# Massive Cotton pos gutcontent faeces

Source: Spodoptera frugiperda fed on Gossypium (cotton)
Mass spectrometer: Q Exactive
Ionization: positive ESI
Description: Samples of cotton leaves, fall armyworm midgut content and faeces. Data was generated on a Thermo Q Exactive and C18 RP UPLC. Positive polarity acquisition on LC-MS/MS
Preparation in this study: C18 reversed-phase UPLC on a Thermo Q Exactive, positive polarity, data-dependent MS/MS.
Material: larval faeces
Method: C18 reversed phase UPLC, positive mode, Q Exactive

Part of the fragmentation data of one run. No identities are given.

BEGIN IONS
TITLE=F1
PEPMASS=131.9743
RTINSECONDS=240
122.0195 100
99.0038 43
131.9746 28
86.0969 13
104.0091 10
90.9038 8
80.9933 7
END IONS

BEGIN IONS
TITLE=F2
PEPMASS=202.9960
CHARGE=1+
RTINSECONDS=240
84.9603 100
162.0075 92
143.9969 85
133.9748 56
184.9696 15
179.9800 11
97.9918 10
102.9707 9
113.9641 9
180.0179 8
131.9743 8
116.0021 7
135.9905 6
161.9698 5
156.9750 4
179.9900 4
61.0403 4
115.9643 3
151.9848 3
158.9851 3
134.0126 3
126.9557 2
END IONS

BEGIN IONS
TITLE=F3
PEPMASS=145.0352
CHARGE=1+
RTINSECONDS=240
122.0195 100
121.9666 13
84.9602 12
99.1002 10
75.0267 10
104.0091 8
93.0373 7
120.9725 5
END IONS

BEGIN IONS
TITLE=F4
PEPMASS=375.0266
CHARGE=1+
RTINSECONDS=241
357.0163 100
375.0271 81
282.9795 49
264.9692 19
300.9905 11
296.9959 9
314.9675 9
208.9956 7
164.9843 6
217.2048 6
201.1748 5
236.0753 5
217.0379 5
182.9967 5
361.6972 5
137.1796 4
186.8331 4
104.9559 4
73.0723 4
END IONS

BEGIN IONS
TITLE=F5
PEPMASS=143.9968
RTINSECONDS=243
84.9604 100
98.0969 36
102.9707 10
51.0788 4
102.0669 4
END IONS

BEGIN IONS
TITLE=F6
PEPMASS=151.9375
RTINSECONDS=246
151.9372 100
133.9265 86
92.9009 72
74.9316 71
129.0200 35
133.9681 20
116.0022 18
115.9579 15
97.9918 14
92.9042 12
116.9722 9
128.0195 8
111.0098 8
134.0126 7
106.0047 7
101.0253 7
83.0151 6
92.9420 6
110.9113 5
88.0631 5
83.0178 5
147.0306 5
END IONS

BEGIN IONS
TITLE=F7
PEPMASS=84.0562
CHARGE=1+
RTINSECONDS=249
84.0563 100
56.0502 12
72.0285 8
64.9326 5
63.9998 4
69.0723 4
66.9564 4
END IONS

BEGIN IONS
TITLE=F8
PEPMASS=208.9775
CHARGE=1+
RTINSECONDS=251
167.9511 100
149.9406 65
192.0687 35
173.0746 17
72.0451 16
203.9387 9
138.0585 7
185.9281 7
191.0228 6
191.0847 5
181.0568 4
120.0479 4
173.0892 4
125.9410 4
135.1170 4
163.0279 4
181.1006 4
84.9604 4
66.9910 4
127.9339 3
109.0364 3
152.9043 3
END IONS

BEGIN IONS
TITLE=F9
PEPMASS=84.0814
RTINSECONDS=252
84.0815 100
56.0502 46
53.0029 33
67.9595 25
END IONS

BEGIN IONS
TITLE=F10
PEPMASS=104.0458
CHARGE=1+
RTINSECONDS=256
61.0403 100
58.0658 35
86.0970 15
104.0458 12
86.9224 2
END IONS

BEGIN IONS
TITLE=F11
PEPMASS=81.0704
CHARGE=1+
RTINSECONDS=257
81.0705 100
79.0548 72
53.0393 13
56.9296 3
END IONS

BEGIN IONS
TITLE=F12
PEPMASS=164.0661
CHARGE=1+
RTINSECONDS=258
122.0195 100
146.0299 70
84.9603 19
128.0196 16
119.9755 15
118.0353 10
118.9677 8
104.0092 6
100.0248 6
116.9519 5
85.9636 4
136.0456 4
117.9600 4
86.9561 3
121.9668 2
99.0038 2
102.9706 2
END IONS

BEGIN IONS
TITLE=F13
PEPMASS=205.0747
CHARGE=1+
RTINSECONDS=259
84.9603 100
118.9429 26
136.9533 23
135.9703 17
146.0299 12
163.0277 12
176.9722 10
102.9707 10
128.9511 9
187.0814 7
74.9534 6
90.9481 6
145.0347 5
128.0194 5
164.0403 4
186.9651 4
163.0200 3
194.9825 3
145.0171 3
146.9613 3
163.9650 3
143.9967 3
END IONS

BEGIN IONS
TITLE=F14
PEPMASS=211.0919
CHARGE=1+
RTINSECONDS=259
99.0037 100
126.9984 61
193.0532 25
120.9958 13
55.0549 9
108.9880 9
80.9933 9
128.0195 5
105.0373 4
108.9141 4
145.0088 3
109.1016 3
87.0269 3
102.9851 3
132.9028 2
93.0011 2
147.0477 2
95.0862 2
109.9587 2
83.0860 2
END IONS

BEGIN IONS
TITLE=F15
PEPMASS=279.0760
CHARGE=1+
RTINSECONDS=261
159.9693 100
177.9798 45
149.0235 30
173.0136 27
203.9953 26
219.0188 14
237.9081 10
115.9798 8
131.9744 5
237.0292 4
176.9721 4
186.8450 3
185.2038 3
67.0548 3
END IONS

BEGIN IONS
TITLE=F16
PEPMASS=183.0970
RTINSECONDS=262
99.0037 100
113.9640 81
141.9586 27
159.9692 22
131.9744 18
97.9692 12
72.9378 9
80.9933 9
56.9429 3
90.9483 3
97.0080 3
142.0256 2
END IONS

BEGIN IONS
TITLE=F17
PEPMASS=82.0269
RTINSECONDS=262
53.0029 100
53.9981 22
80.0582 13
67.9899 10
73.9134 6
74.0317 6
52.0189 5
END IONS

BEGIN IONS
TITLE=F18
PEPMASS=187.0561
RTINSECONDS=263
146.0299 100
119.9755 36
128.0195 28
164.0405 19
145.0347 18
84.9603 16
116.9521 14
118.9677 13
118.0352 12
163.9652 9
100.0248 9
117.9598 8
159.0618 7
134.9624 6
105.0036 6
145.9545 6
86.9934 5
168.9250 4
136.0458 4
85.9638 4
101.9650 3
117.0399 3
END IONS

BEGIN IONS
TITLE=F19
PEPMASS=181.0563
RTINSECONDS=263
84.9603 100
181.0564 69
97.0081 52
163.0278 19
78.9976 12
139.0345 12
102.9706 9
163.0458 9
179.0607 8
111.9688 6
140.0300 5
145.0171 5
END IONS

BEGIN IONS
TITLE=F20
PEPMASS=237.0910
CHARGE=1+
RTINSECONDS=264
159.9693 100
177.9798 57
152.9975 19
203.9954 17
173.0134 16
125.0026 15
115.9797 15
106.9924 14
134.9870 13
213.9225 12
131.9743 8
97.0080 5
57.0706 4
183.9122 4
219.0184 4
101.0965 3
78.9977 3
132.9822 3
194.9733 3
176.9721 3
83.0861 2
219.8190 2
END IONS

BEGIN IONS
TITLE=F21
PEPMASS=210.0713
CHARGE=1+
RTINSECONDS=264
168.0248 100
140.0299 38
150.0144 33
55.9351 18
208.0143 17
90.9482 13
183.9119 11
105.9633 11
130.9791 10
168.9251 9
102.9481 8
201.9228 8
131.9868 7
149.9405 7
186.9350 7
191.9412 6
190.0036 6
167.9511 6
122.0196 5
109.9941 5
149.9526 5
193.0708 5
END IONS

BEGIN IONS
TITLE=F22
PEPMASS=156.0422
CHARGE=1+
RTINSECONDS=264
156.0422 100
125.9851 35
55.9351 23
90.9481 20
102.9481 17
132.9583 17
130.9789 15
132.9794 14
128.9508 13
74.0970 11
113.9640 11
146.9613 10
150.9688 10
114.9844 10
72.9376 9
131.9868 8
116.9720 8
143.9955 7
148.9895 7
70.9584 7
130.0628 6
102.9692 6
END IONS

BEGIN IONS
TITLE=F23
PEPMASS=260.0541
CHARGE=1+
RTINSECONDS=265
218.0073 100
199.9966 66
159.9693 32
177.9797 15
203.9955 9
219.0313 9
174.9850 8
173.0130 7
201.0202 7
182.9021 6
175.9845 5
218.9836 5
181.9867 4
131.9742 4
115.9795 4
260.0541 3
219.0190 3
183.0097 3
205.8813 3
93.1222 2
156.1041 2
56.0064 2
END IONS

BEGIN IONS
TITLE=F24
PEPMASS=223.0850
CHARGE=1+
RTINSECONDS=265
84.9603 100
163.0277 40
145.0173 12
102.9707 9
181.0820 8
149.0236 8
181.0099 7
132.9794 5
135.9703 5
138.9537 4
176.9968 4
181.0568 4
176.9716 3
97.0080 3
118.9431 3
219.8297 3
177.0547 3
178.9857 3
205.1222 2
150.9682 2
70.9762 2
54.0348 2
END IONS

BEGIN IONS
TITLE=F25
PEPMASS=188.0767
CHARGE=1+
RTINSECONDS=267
146.0299 100
128.0195 52
147.0503 20
118.0353 19
164.0404 18
105.0037 17
86.9933 16
100.0248 13
110.0091 10
147.0309 9
136.0457 9
165.0607 6
68.9829 3
113.9642 3
129.0206 2
END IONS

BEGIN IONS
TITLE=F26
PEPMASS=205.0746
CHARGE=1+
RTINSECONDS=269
84.9603 100
118.9430 23
163.0278 15
136.9533 15
102.9706 10
135.9702 9
187.0817 7
145.0348 5
146.0300 5
176.9721 5
74.9535 4
128.9511 4
90.9482 4
145.0172 3
186.9651 3
194.9820 2
END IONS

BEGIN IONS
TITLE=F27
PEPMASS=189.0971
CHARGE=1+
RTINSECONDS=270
105.0038 100
86.9933 76
147.0504 50
68.9828 14
147.0311 14
123.0142 14
165.0609 13
148.0276 9
129.0399 4
129.0204 4
121.9730 4
146.0300 3
118.9497 3
130.0170 3
165.0415 3
115.0394 3
166.0379 2
87.9942 2
END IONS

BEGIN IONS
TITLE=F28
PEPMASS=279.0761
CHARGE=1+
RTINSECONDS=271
159.9693 100
177.9798 55
173.0135 28
203.9955 22
149.0237 20
115.9795 14
219.0187 12
237.9083 10
131.9743 8
209.9635 7
57.0707 6
236.9484 5
183.9120 4
133.9499 4
176.9725 4
183.0113 4
95.0863 3
149.9853 3
132.9582 3
191.9391 3
84.9602 3
143.1517 3
END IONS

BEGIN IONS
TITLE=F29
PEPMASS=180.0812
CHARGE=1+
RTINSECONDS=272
138.0342 100
84.9603 98
162.0075 63
143.9969 61
133.9748 39
120.0238 12
140.0301 9
97.9918 9
102.9708 8
116.0022 7
117.9801 7
118.9430 6
136.9531 6
90.9482 5
151.9856 4
161.9692 4
163.1324 4
115.9646 4
134.0125 3
137.9542 3
147.1226 3
157.1997 3
END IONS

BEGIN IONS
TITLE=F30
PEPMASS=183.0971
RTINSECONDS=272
99.0038 100
113.9640 69
141.9587 26
159.9693 20
131.9744 17
97.9693 10
72.9378 7
80.9933 7
90.9482 3
56.9429 3
97.0080 2
140.0299 2
END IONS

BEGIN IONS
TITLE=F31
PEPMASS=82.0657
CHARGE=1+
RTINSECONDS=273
53.0029 100
53.9982 20
82.0657 16
67.9900 12
80.0582 11
END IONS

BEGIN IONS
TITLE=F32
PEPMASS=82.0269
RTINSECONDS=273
53.0029 100
53.9981 12
67.9900 12
80.0582 12
78.0092 5
72.9894 5
50.0115 4
END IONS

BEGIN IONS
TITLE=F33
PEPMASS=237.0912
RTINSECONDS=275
159.9692 100
177.9799 66
152.9975 31
106.9923 22
213.9227 21
173.0135 19
203.9954 18
125.0028 18
134.9868 17
115.9796 15
57.0706 8
219.0188 6
131.9743 5
55.9351 5
176.9720 4
194.9733 4
101.0964 4
183.9121 3
83.0861 3
146.9616 3
209.0172 3
97.0077 3
END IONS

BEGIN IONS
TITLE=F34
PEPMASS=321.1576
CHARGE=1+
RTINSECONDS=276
203.0589 100
221.0700 64
219.2117 11
84.9602 9
194.9434 9
321.1582 8
128.9861 6
122.0099 6
228.1469 6
130.1150 6
128.9753 6
END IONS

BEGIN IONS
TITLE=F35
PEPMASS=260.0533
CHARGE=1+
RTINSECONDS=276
218.0072 100
199.9965 64
159.9690 30
174.9849 14
219.0316 14
177.9797 13
203.9947 9
175.9841 9
201.0211 8
219.2035 6
115.9795 6
173.0129 6
157.0311 5
181.9862 4
218.9840 4
131.9745 3
175.0408 3
104.8512 3
71.8947 3
71.9012 3
END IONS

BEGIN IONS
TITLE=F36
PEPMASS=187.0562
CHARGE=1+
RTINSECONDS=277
146.0299 100
119.9754 57
145.0346 37
116.9519 31
128.0194 29
84.9603 24
118.9676 19
164.0404 18
163.9650 18
117.9597 16
118.0353 12
105.0037 10
159.0612 10
100.0246 9
134.9622 9
168.9248 7
141.9833 7
117.0399 6
163.0450 6
86.9933 6
127.0242 5
131.0189 5
END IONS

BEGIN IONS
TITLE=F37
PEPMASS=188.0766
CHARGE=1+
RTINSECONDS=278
146.0299 100
128.0194 60
147.0504 25
105.0036 24
86.9932 22
118.0351 19
164.0401 16
100.0248 12
147.0308 10
110.0090 9
165.0607 9
136.0453 6
113.9639 5
68.9828 4
123.0141 4
120.9755 3
82.0143 2
86.9561 2
129.0202 2
84.0300 2
165.0416 2
END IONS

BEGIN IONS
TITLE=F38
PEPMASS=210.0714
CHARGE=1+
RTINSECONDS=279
168.0248 100
140.0298 42
150.0146 34
183.9122 20
90.9482 17
130.9791 16
131.9869 15
55.9352 15
105.9635 11
102.9481 10
163.9763 10
145.9658 9
167.9511 9
186.9656 9
168.9246 9
186.9359 8
169.9328 8
201.9230 7
208.0142 7
72.9378 6
146.1303 5
52.9589 5
END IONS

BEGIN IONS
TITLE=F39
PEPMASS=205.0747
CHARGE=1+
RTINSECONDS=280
84.9603 100
118.9429 22
136.9533 18
163.0277 15
102.9707 9
187.0816 7
135.9701 7
90.9483 7
176.9721 6
145.0345 6
74.9534 4
146.0299 4
128.9512 4
105.0036 4
145.0173 4
120.9810 3
END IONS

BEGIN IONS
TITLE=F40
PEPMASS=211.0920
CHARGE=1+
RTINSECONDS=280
99.0038 100
126.9985 60
108.9881 14
80.9933 9
169.0345 4
193.0529 4
108.9140 4
145.0089 3
128.0195 3
55.0549 2
END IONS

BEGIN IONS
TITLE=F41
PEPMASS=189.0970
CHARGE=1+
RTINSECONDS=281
105.0037 100
86.9933 77
147.0502 47
123.0141 18
68.9828 13
165.0610 13
147.0312 10
148.0277 7
129.0203 6
121.9728 5
84.9602 4
129.0398 4
166.0381 3
146.0299 3
165.9626 3
87.9941 2
130.0172 2
128.0193 2
106.0044 2
END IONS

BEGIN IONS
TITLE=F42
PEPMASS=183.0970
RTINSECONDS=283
99.0037 100
113.9640 81
141.9586 32
159.9692 21
131.9744 17
97.9692 15
80.9932 10
72.9378 9
90.9482 3
164.9700 3
56.9430 3
97.0080 2
END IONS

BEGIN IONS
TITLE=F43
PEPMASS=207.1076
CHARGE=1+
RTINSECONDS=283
147.0503 100
86.9933 60
105.0037 53
165.0608 22
84.9603 21
68.9828 10
189.0974 7
123.0141 6
129.0396 6
88.9529 5
137.9678 5
136.9533 4
147.0237 4
118.9428 4
189.0071 4
132.9136 3
END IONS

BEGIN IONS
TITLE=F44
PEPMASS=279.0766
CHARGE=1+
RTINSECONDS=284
159.9692 100
177.9799 50
149.0238 28
173.0135 25
203.9955 23
209.9640 12
115.9797 10
183.9120 6
90.9482 6
196.9200 5
219.0190 5
70.0840 4
138.1271 4
257.0870 4
129.0786 4
233.1061 4
70.0703 4
END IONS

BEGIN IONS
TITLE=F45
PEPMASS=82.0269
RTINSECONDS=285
53.0029 100
53.9982 24
80.0582 12
67.9900 11
78.0091 6
54.0108 6
END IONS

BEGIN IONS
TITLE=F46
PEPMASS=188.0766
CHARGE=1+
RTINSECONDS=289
146.0300 100
128.0196 67
147.0504 35
105.0037 31
86.9933 29
164.0403 18
118.0353 18
110.0092 15
100.0248 11
165.0606 8
113.9640 8
136.0455 6
147.0313 6
68.9827 5
141.9586 4
119.9754 3
123.0140 3
170.0660 3
82.0144 3
86.9563 2
97.9690 2
END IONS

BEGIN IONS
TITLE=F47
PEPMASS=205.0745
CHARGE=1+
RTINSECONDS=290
84.9603 100
118.9429 27
136.9533 23
187.0816 15
163.0279 14
135.9701 13
102.9707 11
90.9482 8
176.9720 7
145.0347 7
186.9649 6
74.9534 5
105.0036 5
146.0300 5
131.0190 4
145.0173 4
128.9511 4
181.9754 3
86.9934 3
END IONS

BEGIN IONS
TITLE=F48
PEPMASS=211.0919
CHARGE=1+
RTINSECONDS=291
99.0037 100
126.9984 77
108.9879 13
80.9933 11
145.0091 6
95.0861 5
108.9141 4
126.9249 4
128.0197 3
147.0508 3
84.9602 3
169.0355 3
78.9977 2
193.0534 2
END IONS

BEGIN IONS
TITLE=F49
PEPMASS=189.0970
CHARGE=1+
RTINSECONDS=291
105.0037 100
86.9933 69
147.0503 50
123.0141 16
68.9828 12
165.0609 12
147.0312 10
148.0276 6
121.9728 5
129.0206 4
84.9602 4
148.0513 4
146.0300 3
170.9629 3
128.0194 3
120.9651 3
118.9493 3
129.0399 2
106.0043 2
88.9532 2
END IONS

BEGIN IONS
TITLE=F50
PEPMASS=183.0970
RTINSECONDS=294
113.9640 100
99.0037 95
141.9586 39
159.9693 29
131.9744 21
97.9692 19
72.9378 12
80.9932 8
56.9430 4
164.9699 4
90.9482 4
END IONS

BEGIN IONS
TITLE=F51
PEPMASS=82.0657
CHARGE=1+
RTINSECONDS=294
53.0029 100
53.9981 18
67.9899 11
80.0582 8
82.0657 7
54.0108 7
78.0092 5
64.8931 5
END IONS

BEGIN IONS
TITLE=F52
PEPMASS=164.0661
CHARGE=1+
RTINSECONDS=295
122.0195 100
146.0298 61
84.9602 23
128.0196 17
119.9756 16
118.9678 10
116.9519 9
117.9596 7
104.0090 6
118.0352 5
86.9563 4
136.0456 4
100.0246 4
85.9636 4
134.9625 3
101.9645 3
121.9663 3
118.0279 2
55.9351 2
80.9936 2
153.9564 2
END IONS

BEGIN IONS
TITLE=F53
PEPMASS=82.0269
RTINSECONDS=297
53.0029 100
53.9982 16
67.9899 12
78.0092 8
80.0582 8
END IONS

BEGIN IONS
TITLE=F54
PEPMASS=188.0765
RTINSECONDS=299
146.0299 100
128.0195 85
147.0503 45
105.0037 38
86.9932 36
118.0353 17
164.0402 17
110.0091 16
113.9641 13
100.0248 12
147.0312 9
165.0609 9
68.9828 5
123.0141 5
131.9747 5
159.9692 5
120.9757 4
129.0401 4
136.0457 4
141.9587 4
170.0660 3
119.9758 3
END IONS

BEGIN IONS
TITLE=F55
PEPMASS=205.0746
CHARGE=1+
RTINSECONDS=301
84.9603 100
118.9429 34
136.9533 27
187.0816 17
90.9482 14
135.9703 11
176.9720 11
163.0281 11
102.9706 10
74.9535 9
128.9510 8
145.0344 7
105.0037 6
146.0300 5
186.9650 4
86.9933 4
186.9356 3
153.9808 3
120.9812 3
146.9615 3
194.9824 2
72.9378 2
END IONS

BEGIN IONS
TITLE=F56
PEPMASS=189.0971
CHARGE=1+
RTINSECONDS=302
105.0037 100
86.9933 68
147.0503 47
68.9827 13
123.0140 13
165.0610 10
121.9729 9
147.0316 9
129.0204 6
146.0296 5
148.0514 5
148.0271 4
118.9493 4
84.9602 4
129.0399 4
165.9623 4
87.9940 3
119.9574 3
170.9629 3
143.9816 2
106.0043 2
107.0009 2
END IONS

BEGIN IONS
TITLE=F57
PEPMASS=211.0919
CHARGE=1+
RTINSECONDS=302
99.0038 100
126.9984 74
108.9880 13
80.9932 8
145.0084 5
128.0195 5
193.0533 4
182.9806 3
109.1013 3
146.8640 3
147.0499 3
86.9933 3
95.0862 3
152.9198 2
124.9710 2
85.1143 2
53.9071 2
END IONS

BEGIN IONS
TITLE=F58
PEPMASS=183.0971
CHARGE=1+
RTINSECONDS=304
113.9640 100
99.0037 66
141.9587 38
159.9693 25
97.9692 20
131.9744 19
72.9378 11
80.9933 7
164.9701 4
56.9429 4
90.9481 4
END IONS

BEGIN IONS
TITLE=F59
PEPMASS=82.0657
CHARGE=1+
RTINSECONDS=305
53.0029 100
82.0657 20
53.9982 11
78.0092 7
67.9900 6
END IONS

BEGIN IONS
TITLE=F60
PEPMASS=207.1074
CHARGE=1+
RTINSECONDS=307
147.0503 100
86.9933 51
105.0036 46
165.0606 22
136.9533 19
118.9427 16
189.0790 12
84.9603 11
123.0141 10
189.0701 10
183.9818 7
90.9482 6
68.9829 6
143.0798 6
165.9376 5
119.9725 5
END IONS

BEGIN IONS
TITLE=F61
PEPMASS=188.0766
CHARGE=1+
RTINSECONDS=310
146.0298 100
128.0194 90
147.0502 59
105.0036 52
86.9933 44
110.0090 23
113.9640 21
165.0609 19
118.0352 18
164.0403 15
100.0247 12
68.9828 11
141.9587 7
119.9754 6
136.0456 6
82.0141 6
131.9740 5
123.0139 5
159.9689 5
97.9689 5
129.0402 4
120.9755 4
END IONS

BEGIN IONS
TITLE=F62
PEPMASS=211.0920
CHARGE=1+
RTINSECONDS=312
99.0038 100
126.9984 83
80.9933 11
108.9879 11
145.0087 5
126.9248 3
81.0706 3
194.0649 3
123.1169 3
169.0101 3
130.9713 3
128.0195 3
108.9143 3
73.0124 3
186.8899 3
97.1016 3
91.0543 3
END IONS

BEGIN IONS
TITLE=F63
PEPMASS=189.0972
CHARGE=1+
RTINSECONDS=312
105.0037 100
86.9933 70
147.0503 50
165.0612 15
121.9731 14
123.0139 13
68.9829 10
148.0276 7
147.0313 7
129.0204 5
106.0045 5
88.9532 4
118.9499 4
120.9652 4
83.0863 4
84.9604 4
87.9937 4
146.0300 4
136.9601 3
148.0508 3
69.0453 3
165.0435 3
END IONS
